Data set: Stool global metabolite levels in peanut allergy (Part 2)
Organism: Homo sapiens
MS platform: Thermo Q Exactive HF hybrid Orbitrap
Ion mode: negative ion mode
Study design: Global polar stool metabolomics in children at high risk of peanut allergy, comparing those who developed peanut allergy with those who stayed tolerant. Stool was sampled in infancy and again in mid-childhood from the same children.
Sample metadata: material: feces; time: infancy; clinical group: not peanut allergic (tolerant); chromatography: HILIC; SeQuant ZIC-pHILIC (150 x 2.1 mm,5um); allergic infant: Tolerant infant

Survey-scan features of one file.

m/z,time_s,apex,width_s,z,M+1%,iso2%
131.070,683,3.0e4,8,-,-,-
124.039,683,2.8e4,16,-,-,-
145.050,685,1.6e5,14,-,-,-
149.986,685,8.5e4,15,-,-,-
211.082,685,7.1e4,19,-,-,-
83.494,685,7.0e4,11,-,-,-
115.039,685,6.3e4,35,-,-,-
131.065,685,6.2e4,7,-,-,-
87.008,685,5.3e4,28,-,-,-
288.120,685,3.7e4,19,-,-,-
111.019,685,3.4e4,17,-,-,-
103.039,685,3.3e4,8,-,-,-
624.066,685,2.9e4,4,-,-,-
125.976,685,2.9e4,9,-,-,-
79.956,686,1.3e5,13,-,-,-
336.097,686,9.0e4,16,-,-,-
125.003,686,8.1e4,11,-,-,-
144.066,686,7.1e4,18,-,-,-
123.679,686,6.6e4,8,-,-,-
124.335,686,6.4e4,15,-,-,-
197.975,686,5.9e4,16,-,-,-
138.019,686,5.8e4,15,-,-,-
318.050,686,4.1e4,11,-,-,-
93.018,686,3.4e4,39,-,-,-
122.024,686,2.9e4,8,-,-,-
117.018,687,9.9e4,27,-,-,-
91.039,687,9.2e4,17,-,-,-
89.038,687,4.6e4,30,-,-,-
112.051,687,3.9e4,6,-,-,-
249.093,687,3.6e4,10,-,-,-
114.935,687,2.9e4,14,-,-,-
79.956,689,1.0e5,14,-,-,-
499.052,689,6.6e4,15,-,-,-
144.077,689,6.4e4,7,-,-,-
175.024,689,5.4e4,13,-,-,-
521.034,689,4.1e4,12,-,-,-
98.024,689,4.1e4,20,-,-,-
341.098,689,3.7e4,20,-,-,-
396.019,689,3.5e4,12,-,-,-
374.036,689,3.3e4,6,-,-,-
127.050,689,3.3e4,10,-,-,-
93.972,689,3.1e4,17,-,-,-
210.040,689,3.1e4,9,-,-,-
304.115,689,2.9e4,11,-,-,-
143.107,690,1.9e5,54,-,-,-
243.018,690,1.3e5,25,-,-,-
115.076,690,1.2e5,53,-,-,-
273.000,690,4.1e4,23,-,-,-
124.056,690,3.9e4,13,-,-,-
309.083,690,3.9e4,19,-,-,-
193.017,690,3.6e4,12,-,-,-
418.001,690,3.5e4,10,-,-,-
187.108,692,1.8e5,15,-,-,-
225.007,692,1.1e5,40,-,-,-
96.969,692,1.1e5,51,-,-,-
164.071,692,5.0e4,11,-,-,-
270.077,692,4.5e4,12,-,-,-
167.043,692,3.8e4,13,-,-,-
200.056,693,1.5e5,13,-,-,-
297.972,693,1.2e5,12,-,-,-
265.083,693,1.1e5,9,-,-,-
468.139,693,9.2e4,12,-,-,-
355.088,693,7.2e4,27,-,-,-
466.123,693,4.8e4,20,-,-,-
161.056,693,4.0e4,18,-,-,-
85.028,693,3.6e4,9,-,-,-
144.077,694,7.2e4,9,-,-,-
204.051,694,3.7e4,12,-,-,-
343.124,695,9.2e4,19,-,-,-
89.008,695,4.5e4,12,-,-,-
138.019,695,4.2e4,7,-,-,-
229.971,695,3.6e4,16,-,-,-
207.033,695,3.1e4,12,-,-,-
131.071,695,3.0e4,6,-,-,-
223.108,696,2.0e5,14,1,17,-
223.046,696,1.1e5,23,-,-,-
94.963,696,7.9e4,21,-,-,-
129.055,696,5.4e4,51,-,-,-
164.071,696,4.8e4,11,-,-,-
172.958,696,4.7e4,13,-,-,-
248.077,696,3.5e4,16,-,-,-
171.138,698,6.8e4,23,-,-,-
105.935,698,4.1e4,21,-,-,-
112.051,698,3.6e4,15,-,-,-
126.016,698,3.3e4,5,-,-,-
440.039,698,3.0e4,7,-,-,-
147.042,698,3.0e4,5,-,-,-
132.037,699,1.1e5,6,-,-,-
96.976,699,9.1e4,23,-,-,-
94.996,699,8.4e4,14,-,-,-
123.901,699,6.3e4,12,-,-,-
111.019,699,4.8e4,14,-,-,-
135.044,699,4.1e4,26,-,-,-
315.024,699,3.5e4,9,-,-,-
118.050,699,3.1e4,18,-,-,-
76.969,701,6.9e4,48,-,-,-
114.055,701,5.8e4,14,-,-,-
93.017,701,3.8e4,5,-,-,-
331.140,701,3.0e4,10,-,-,-
94.997,702,7.7e4,12,-,-,-
173.093,702,6.0e4,15,-,-,-
169.031,702,5.3e4,15,-,-,-
130.050,702,5.2e4,15,-,-,-
343.034,702,4.9e4,14,-,-,-
93.000,702,4.6e4,17,-,-,-
93.018,702,4.4e4,9,-,-,-
217.035,702,3.9e4,21,-,-,-
320.011,702,3.6e4,14,-,-,-
145.981,702,3.1e4,12,-,-,-
95.979,703,1.5e5,14,-,-,-
103.998,703,6.5e4,9,-,-,-
265.980,703,4.2e4,8,-,-,-
113.023,703,3.9e4,5,-,-,-
165.055,703,3.8e4,12,-,-,-
462.077,703,3.5e4,8,-,-,-
309.109,703,3.5e4,11,-,-,-
380.078,703,3.1e4,11,-,-,-
146.024,703,2.9e4,31,-,-,-
91.039,705,8.3e4,11,-,-,-
96.976,705,7.9e4,25,-,-,-
76.969,705,7.0e4,8,-,-,-
159.077,705,4.3e4,12,-,-,-
86.361,705,3.8e4,7,-,-,-
186.025,705,3.8e4,17,-,-,-
78.958,705,3.6e4,7,-,-,-
107.876,705,3.5e4,7,-,-,-
117.055,705,3.4e4,12,-,-,-
234.062,705,3.3e4,20,-,-,-
557.189,705,3.3e4,5,-,-,-
77.940,705,3.2e4,7,-,-,-
96.223,705,2.9e4,14,-,-,-
286.104,706,1.2e5,17,-,-,-
147.042,706,9.7e4,11,-,-,-
202.003,706,8.4e4,12,-,-,-
357.104,706,7.9e4,26,-,-,-
94.963,706,7.1e4,11,-,-,-
246.098,706,6.4e4,14,-,-,-
92.021,706,5.3e4,26,-,-,-
166.014,706,5.1e4,14,-,-,-
145.627,706,5.1e4,10,-,-,-
146.465,706,4.7e4,11,-,-,-
541.122,706,4.3e4,10,-,-,-
96.975,706,4.3e4,20,-,-,-
205.071,706,3.2e4,8,-,-,-
110.984,707,1.9e5,16,-,-,-
101.060,707,1.7e5,44,-,-,-
166.054,707,1.6e5,23,-,-,-
121.029,707,1.6e5,9,-,-,-
221.066,707,1.4e5,11,-,-,-
337.063,707,1.3e5,14,-,-,-
293.099,707,9.7e4,12,-,-,-
131.007,707,9.1e4,13,-,-,-
421.066,707,6.5e4,12,-,-,-
352.088,707,6.3e4,10,-,-,-
130.061,707,6.2e4,10,-,-,-
247.046,707,6.1e4,7,-,-,-
74.990,707,6.0e4,17,-,-,-
129.091,707,5.7e4,16,-,-,-
484.117,707,5.1e4,6,-,-,-
126.016,707,4.9e4,9,-,-,-
89.008,707,4.5e4,20,-,-,-
123.901,707,4.2e4,13,-,-,-
228.051,707,3.8e4,6,-,-,-
223.028,707,3.4e4,7,-,-,-
321.094,709,3.7e4,11,-,-,-
91.005,709,3.3e4,19,-,-,-
95.979,710,1.4e5,31,-,-,-
359.045,710,6.7e4,8,-,-,-
159.065,710,4.8e4,21,-,-,-
88.024,710,3.2e4,17,-,-,-
91.039,712,9.1e4,10,-,-,-
208.020,712,8.0e4,18,-,-,-
432.174,712,6.8e4,14,-,-,-
162.040,712,6.3e4,7,-,-,-
143.071,712,5.9e4,31,-,-,-
88.054,712,5.4e4,16,-,-,-
159.029,712,5.4e4,7,-,-,-
114.055,712,4.3e4,7,-,-,-
312.109,712,3.1e4,9,-,-,-
159.071,712,3.1e4,11,-,-,-
260.024,712,2.9e4,15,-,-,-
101.060,713,1.7e5,17,-,-,-
186.040,713,1.5e5,13,-,-,-
369.030,713,8.9e4,35,-,-,-
95.979,713,7.2e4,20,-,-,-
434.091,713,6.3e4,13,-,-,-
115.039,713,5.2e4,21,-,-,-
233.155,713,4.9e4,13,-,-,-
282.252,713,4.7e4,29,-,-,-
143.034,713,3.8e4,40,-,-,-
503.162,713,3.4e4,14,-,-,-
159.040,715,1.6e5,14,-,-,-
116.048,715,1.4e5,11,-,-,-
266.084,715,1.0e5,30,-,-,-
207.051,715,5.4e4,10,-,-,-
74.993,715,5.1e4,10,-,-,-
160.061,715,5.1e4,10,-,-,-
456.074,715,4.7e4,4,-,-,-
98.024,715,4.7e4,13,-,-,-
187.024,716,1.9e5,13,-,-,-
243.062,716,1.6e5,11,-,-,-
241.093,716,8.2e4,14,-,-,-
191.055,716,8.0e4,29,-,-,-
159.029,716,5.9e4,10,-,-,-
85.028,716,5.8e4,7,-,-,-
107.883,716,4.4e4,4,-,-,-
86.366,716,3.4e4,4,-,-,-
181.014,717,7.9e4,17,-,-,-
151.039,717,7.3e4,22,-,-,-
90.027,717,6.4e4,27,-,-,-
265.122,717,4.3e4,7,-,-,-
266.002,717,4.2e4,14,-,-,-
264.116,717,4.1e4,16,-,-,-
265.981,719,8.9e4,12,-,-,-
113.023,719,4.6e4,7,-,-,-
132.002,719,4.0e4,8,-,-,-
112.051,719,3.5e4,10,-,-,-
77.802,719,3.5e4,13,-,-,-
553.102,720,1.6e5,14,-,-,-
115.076,720,1.5e5,54,-,-,-
133.033,720,1.0e5,8,-,-,-
103.039,720,5.9e4,16,-,-,-
420.076,720,5.7e4,10,-,-,-
123.901,720,5.1e4,23,-,-,-
485.151,720,4.8e4,10,-,-,-
216.012,720,4.7e4,8,-,-,-
539.106,720,4.2e4,4,-,-,-
256.236,720,3.6e4,14,-,-,-
531.120,722,1.2e5,11,1,14,-
94.996,722,5.1e4,24,-,-,-
360.412,722,4.9e4,12,-,-,-
265.215,722,4.3e4,10,-,-,-
264.109,722,4.2e4,13,-,-,-
158.081,722,4.0e4,7,-,-,-
87.008,723,1.3e5,36,-,-,-
154.011,723,1.1e5,16,-,-,-
91.039,723,9.9e4,8,-,-,-
74.024,723,8.4e4,18,-,-,-
87.006,723,5.3e4,23,-,-,-
159.065,723,4.4e4,10,-,-,-
303.003,723,4.3e4,14,-,-,-
228.171,724,1.3e5,19,-,-,-
115.039,724,7.0e4,23,-,-,-
114.055,724,6.1e4,5,-,-,-
554.106,724,4.7e4,8,-,-,-
218.013,724,4.2e4,12,-,-,-
575.084,724,4.2e4,10,-,-,-
315.039,724,4.1e4,8,-,-,-
142.050,724,4.0e4,7,-,-,-
86.359,724,3.5e4,10,-,-,-
121.779,724,2.8e4,11,-,-,-
96.222,724,2.8e4,11,-,-,-
96.969,726,1.2e5,43,-,-,-
264.036,726,1.1e5,13,-,-,-
309.020,726,6.9e4,17,-,-,-
291.053,726,5.3e4,14,-,-,-
234.169,726,5.0e4,13,-,-,-
265.212,726,4.8e4,9,-,-,-
293.070,726,4.5e4,5,-,-,-
159.022,726,4.0e4,10,-,-,-
112.011,726,3.8e4,12,-,-,-
214.048,727,1.6e5,13,-,-,-
85.028,727,6.6e4,8,-,-,-
134.960,727,5.0e4,12,-,-,-
146.082,727,4.9e4,6,-,-,-
202.035,727,4.7e4,10,-,-,-
98.024,727,4.1e4,12,-,-,-
148.061,727,3.0e4,15,-,-,-
175.061,729,1.4e5,14,-,-,-
98.966,729,4.1e4,14,-,-,-
147.048,729,4.1e4,11,-,-,-
174.985,729,3.3e4,12,-,-,-
108.041,730,1.4e5,12,-,-,-
166.054,730,1.3e5,19,-,-,-
103.998,730,5.8e4,9,-,-,-
190.072,730,5.2e4,14,-,-,-
89.039,730,4.8e4,32,-,-,-
135.044,730,4.2e4,27,-,-,-
91.039,731,8.9e4,14,-,-,-
128.035,731,6.5e4,20,-,-,-
122.966,731,4.9e4,17,-,-,-
105.935,731,4.2e4,8,-,-,-
144.066,731,2.8e4,11,-,-,-
94.963,733,5.2e4,9,-,-,-
116.995,734,1.8e5,4,-,-,-
265.132,734,1.8e5,6,-,-,-
101.060,734,1.6e5,29,-,-,-
341.109,734,1.5e5,25,1,12,-
117.040,734,1.3e5,5,-,-,-
166.054,734,1.3e5,46,-,-,-
247.093,734,8.4e4,16,-,-,-
129.055,734,5.2e4,13,-,-,-
89.008,734,5.1e4,19,-,-,-
114.935,734,2.9e4,29,-,-,-
203.056,735,1.1e5,17,-,-,-
101.023,735,5.5e4,16,-,-,-
397.062,735,5.0e4,16,-,-,-
209.045,735,3.0e4,12,-,-,-
134.961,737,4.8e4,8,-,-,-
102.055,737,4.4e4,5,-,-,-
250.093,737,4.3e4,11,-,-,-
229.046,737,3.9e4,12,-,-,-
339.094,737,3.2e4,17,-,-,-
258.070,738,4.8e4,10,-,-,-
103.998,738,4.7e4,12,-,-,-
280.053,738,4.5e4,6,-,-,-
302.034,738,4.4e4,9,-,-,-
193.035,739,7.2e4,14,-,-,-
237.084,739,7.0e4,12,-,-,-
129.055,739,5.7e4,18,-,-,-
96.976,739,5.7e4,16,-,-,-
165.019,739,5.4e4,8,-,-,-
495.170,739,4.9e4,5,-,-,-
236.062,739,4.0e4,10,-,-,-
230.045,739,2.9e4,13,-,-,-
349.184,741,1.2e5,9,-,-,-
371.165,741,5.7e4,9,-,-,-
85.028,741,5.1e4,13,-,-,-
93.018,741,4.6e4,6,-,-,-
124.000,741,3.3e4,4,-,-,-
166.014,742,1.0e5,8,-,-,-
264.977,742,8.8e4,10,-,-,-
292.114,742,5.8e4,5,-,-,-
235.170,742,5.5e4,47,-,-,-
114.055,742,5.4e4,9,-,-,-
487.130,742,5.3e4,18,-,-,-
116.742,742,4.9e4,12,-,-,-
159.066,742,4.4e4,11,-,-,-
314.097,742,4.2e4,8,-,-,-
339.093,742,3.9e4,13,-,-,-
117.295,742,3.6e4,14,-,-,-
118.044,743,8.5e4,8,-,-,-
243.062,743,4.3e4,10,-,-,-
112.039,743,4.1e4,21,-,-,-
147.061,744,1.6e5,9,-,-,-
253.056,744,1.4e5,14,-,-,-
166.014,744,1.1e5,28,-,-,-
175.024,744,6.2e4,24,-,-,-
123.901,744,5.4e4,34,-,-,-
103.039,744,5.3e4,9,-,-,-
151.039,744,4.5e4,9,-,-,-
124.039,744,3.9e4,16,-,-,-
117.319,746,1.7e5,8,-,-,-
116.718,746,1.7e5,11,3,13,-
95.979,746,9.9e4,177,-,-,-
405.071,746,6.0e4,20,-,-,-
201.001,746,5.7e4,10,-,-,-
103.002,746,5.2e4,7,-,-,-
178.993,746,4.7e4,7,-,-,-
172.976,746,4.4e4,8,-,-,-
313.093,746,4.0e4,8,-,-,-
112.051,746,3.7e4,11,-,-,-
165.019,747,8.0e4,17,-,-,-
130.998,747,7.3e4,5,-,-,-
94.963,747,4.8e4,10,-,-,-
89.008,747,4.6e4,34,-,-,-
169.011,747,4.5e4,8,-,-,-
246.146,747,4.1e4,17,-,-,-
93.000,747,4.1e4,17,-,-,-
124.001,747,2.9e4,9,-,-,-
73.040,748,3.8e4,20,-,-,-
91.039,750,7.6e4,17,-,-,-
149.008,750,7.6e4,12,-,-,-
140.965,750,3.0e4,22,-,-,-
103.003,751,8.6e4,12,-,-,-
122.024,751,8.3e4,21,-,-,-
130.998,751,8.1e4,10,-,-,-
159.029,751,5.2e4,11,-,-,-
105.935,751,4.6e4,17,-,-,-
111.008,751,4.3e4,14,-,-,-
145.050,751,4.0e4,10,-,-,-
71.013,751,2.9e4,22,-,-,-
213.001,752,8.3e4,12,-,-,-
519.156,752,8.0e4,17,-,-,-
171.138,752,6.3e4,25,-,-,-
151.039,752,4.6e4,56,-,-,-
92.021,752,4.6e4,9,-,-,-
244.141,752,4.6e4,13,-,-,-
143.071,752,4.4e4,24,-,-,-
98.966,752,4.2e4,10,-,-,-
203.067,752,3.8e4,17,-,-,-
190.018,752,3.7e4,15,-,-,-
174.051,752,3.7e4,5,-,-,-
92.024,752,3.3e4,10,-,-,-
126.016,752,2.8e4,7,-,-,-
505.177,754,7.4e4,14,1,25,-
517.141,754,5.7e4,26,-,-,-
252.994,754,5.0e4,10,-,-,-
94.996,754,4.9e4,19,-,-,-
112.039,754,4.7e4,14,-,-,-
89.038,754,4.6e4,23,-,-,-
295.067,754,4.3e4,19,-,-,-
190.394,754,4.2e4,12,-,-,-
235.002,754,3.9e4,10,-,-,-
191.647,754,3.9e4,14,-,-,-
169.011,754,3.9e4,6,-,-,-
235.953,754,3.1e4,12,-,-,-
253.050,754,3.0e4,10,-,-,-
116.034,754,2.9e4,10,-,-,-
216.135,755,7.6e4,14,-,-,-
